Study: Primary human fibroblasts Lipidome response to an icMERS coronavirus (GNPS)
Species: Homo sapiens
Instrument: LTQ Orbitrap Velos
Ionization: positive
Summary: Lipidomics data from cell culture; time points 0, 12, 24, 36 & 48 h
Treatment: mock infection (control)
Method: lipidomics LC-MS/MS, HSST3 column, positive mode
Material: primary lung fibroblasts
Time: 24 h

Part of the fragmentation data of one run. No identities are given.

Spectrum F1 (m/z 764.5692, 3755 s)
main peaks (> 20 %):
184.0728,185.0765
other peaks (≤ 20 %):
186.0771

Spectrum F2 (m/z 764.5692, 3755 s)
main peaks (> 20 %):
184.0711,623.6418,579.6476,185.0303,746.9305
other peaks (≤ 20 %):
378.2945,746.1053,747.7845,186.0545,387.3114,578.6664,491.5650,704.8005

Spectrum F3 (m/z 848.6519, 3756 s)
main peaks (> 20 %):
707.7186,183.9976
other peaks (≤ 20 %):
663.7494,789.6803

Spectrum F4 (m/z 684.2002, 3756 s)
main peaks (> 20 %):
359.0280,341.0173,149.0447,225.0424,285.0091,221.0838,355.0692,239.0943,299.0614
other peaks (≤ 20 %):
403.2027,167.0553,281.0507,400.9842,418.9948,223.0630,324.9857,266.9983,552.6086

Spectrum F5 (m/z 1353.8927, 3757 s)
main peaks (> 20 %):
1336.3633,788.7446,1283.3037,786.8070,746.9191,1053.3079,751.4938,646.8729,1294.1108,1335.2889
other peaks (≤ 20 %):
949.2405,1013.0540,1094.1052,875.2819,1326.9512,1162.4261,760.7410,1240.3784

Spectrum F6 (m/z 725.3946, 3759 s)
main peaks (> 20 %):
351.3272,708.4119,333.3425,340.1046
other peaks (≤ 20 %):
707.5002

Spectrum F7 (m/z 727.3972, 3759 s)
main peaks (> 20 %):
710.5203,351.3547,352.3807,353.3732,709.7429,333.3564,708.8344,340.0517
other peaks (≤ 20 %):
342.0287,341.0541,596.7633

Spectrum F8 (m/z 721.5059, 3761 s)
main peaks (> 20 %):
184.0240
other peaks (≤ 20 %):
703.8608,702.8739,580.6953,184.9782,579.6484,685.7877,704.7329

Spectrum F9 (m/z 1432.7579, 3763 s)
main peaks (> 20 %):
1431.1727,1414.1096
other peaks (≤ 20 %):
1428.0157,1120.1301,1292.3335,1335.4241,829.6396,1200.4778,1207.3860,484.6949,1247.2426,1055.5533,1260.4064,704.7817,828.2379,755.7827,820.7865,990.1417

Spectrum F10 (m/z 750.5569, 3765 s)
main peaks (> 20 %):
184.0728,185.0762
other peaks (≤ 20 %):
186.0770,626.5831

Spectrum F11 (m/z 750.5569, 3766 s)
main peaks (> 20 %):
184.0845,626.7359,185.0405
other peaks (≤ 20 %):
732.7711,364.3129,390.3658,186.0278,387.3552

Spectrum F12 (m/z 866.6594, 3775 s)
main peaks (> 20 %):
184.0546
other peaks (≤ 20 %):
681.6680,848.8640,807.7942,754.7792

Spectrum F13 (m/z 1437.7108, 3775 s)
main peaks (> 20 %):
1419.2876,825.8224,831.5878,1254.9662,896.9182,1402.3527,817.7172,1147.3003,1012.8209,1401.4727,627.6539,939.9447,1375.5505,784.9360,1150.2874,1365.9672,1289.8912,1359.1080

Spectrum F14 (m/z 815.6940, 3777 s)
main peaks (> 20 %):
184.0919,797.8414
other peaks (≤ 20 %):
185.0379

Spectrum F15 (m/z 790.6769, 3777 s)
main peaks (> 20 %):
184.0912
other peaks (≤ 20 %):
185.0573,605.6745,772.8220

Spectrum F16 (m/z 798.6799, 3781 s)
main peaks (> 20 %):
657.7408,184.0690,780.7969,739.6995,459.4527,309.3166
other peaks (≤ 20 %):
755.6263,618.8106,525.4756,340.3831,613.6632,738.8099,658.5396,740.7930,781.8864

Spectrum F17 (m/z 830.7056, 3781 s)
main peaks (> 20 %):
184.0729,185.0764
other peaks (≤ 20 %):
186.0773

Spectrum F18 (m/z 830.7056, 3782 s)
main peaks (> 20 %):
668.7484
other peaks (≤ 20 %):
812.8684,184.0247,771.7329,787.7064,645.6881

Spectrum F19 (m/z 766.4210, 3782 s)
main peaks (> 20 %):
264.2680,184.0728
other peaks (≤ 20 %):
252.2682,282.2785,236.2366,625.5153,588.6069

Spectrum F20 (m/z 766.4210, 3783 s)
main peaks (> 20 %):
586.6754,625.6022,264.2661,604.7116
other peaks (≤ 20 %):
588.7201,749.6577,748.7384,723.6436,707.6063,378.3375,641.8205,184.0397,406.3833,747.7543,642.7582,574.7124,668.7377,367.2799

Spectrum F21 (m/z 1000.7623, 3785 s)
main peaks (> 20 %):
983.0078,658.7275
other peaks (≤ 20 %):
719.5737,984.0548,655.6215,965.9425,943.1495,627.6528,629.8976,940.9653,839.2373,418.3503,577.8396,912.8981,799.9531,738.7968,625.6505,676.9880

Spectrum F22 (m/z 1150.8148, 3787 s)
main peaks (> 20 %):
1132.9963,548.5344,1091.2242
other peaks (≤ 20 %):
725.5415,540.4629,1114.9180,1107.1699,1020.8425,1073.2478,567.5922,856.9996,790.8748,502.5050,764.7877,888.4779,537.8564,541.4742,988.1731

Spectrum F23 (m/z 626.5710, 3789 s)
main peaks (> 20 %):
264.2683,607.6558,278.2827
other peaks (≤ 20 %):
608.6781,283.2639,262.2525,580.6042,495.5302,582.5643,551.4766,363.0344,496.5008,250.2523,366.0914,204.0985

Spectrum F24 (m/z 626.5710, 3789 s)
main peaks (> 20 %):
608.7599,607.8347,609.5927,591.6458
other peaks (≤ 20 %):
264.2782,495.6751,582.7816,369.1339,327.3617,590.7040,339.3480,607.2010,353.4015,370.2916,221.1327,297.1817,371.2073,295.2167

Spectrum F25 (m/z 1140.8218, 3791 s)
main peaks (> 20 %):
1123.1392,1081.1636,1109.2806,1114.2972,502.4810,1107.7323,887.0430,1053.3250,888.6506,486.3281,309.3035,516.5020,982.9690,514.3550,1136.1478,473.2548
other peaks (≤ 20 %):
530.4795,671.8770

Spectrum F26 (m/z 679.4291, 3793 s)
main peaks (> 20 %):
511.2415
other peaks (≤ 20 %):
184.0730,623.4099,455.1768,567.3525,280.2628,281.2671,605.3815,566.3484

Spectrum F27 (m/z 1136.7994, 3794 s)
main peaks (> 20 %):
1119.1688,974.8871,649.3779,534.4479,619.2179,1049.0874,973.8658,966.8773,1075.0721
other peaks (≤ 20 %):
649.9971,280.3089,922.9819,1021.2727,1061.0013,1077.1646,787.7427,426.3677,1102.5652

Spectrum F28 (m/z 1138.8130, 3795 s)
main peaks (> 20 %):
1121.0968,1121.9949,1065.0045,498.4940
other peaks (≤ 20 %):
1079.9736,1093.2704,1079.2906,1091.0031,553.3861,535.8989,632.5823,616.4514,530.4712,893.7224,967.0074,671.7856,532.5421,927.0706

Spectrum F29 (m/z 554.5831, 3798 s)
main peaks (> 20 %):
201.1268,255.2312,309.2785
other peaks (≤ 20 %):
297.3336,499.3334,296.3315,123.1167,173.0954,535.5994,219.1363,536.5729,95.0853,109.1005,300.3268,508.5317,283.2629,106.8884,304.7695

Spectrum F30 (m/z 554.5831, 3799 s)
main peaks (> 20 %):
537.6367,201.0789,519.7255,536.6939,255.2519
other peaks (≤ 20 %):
309.3227,173.1001,479.4647,501.6524,499.4257,535.7569
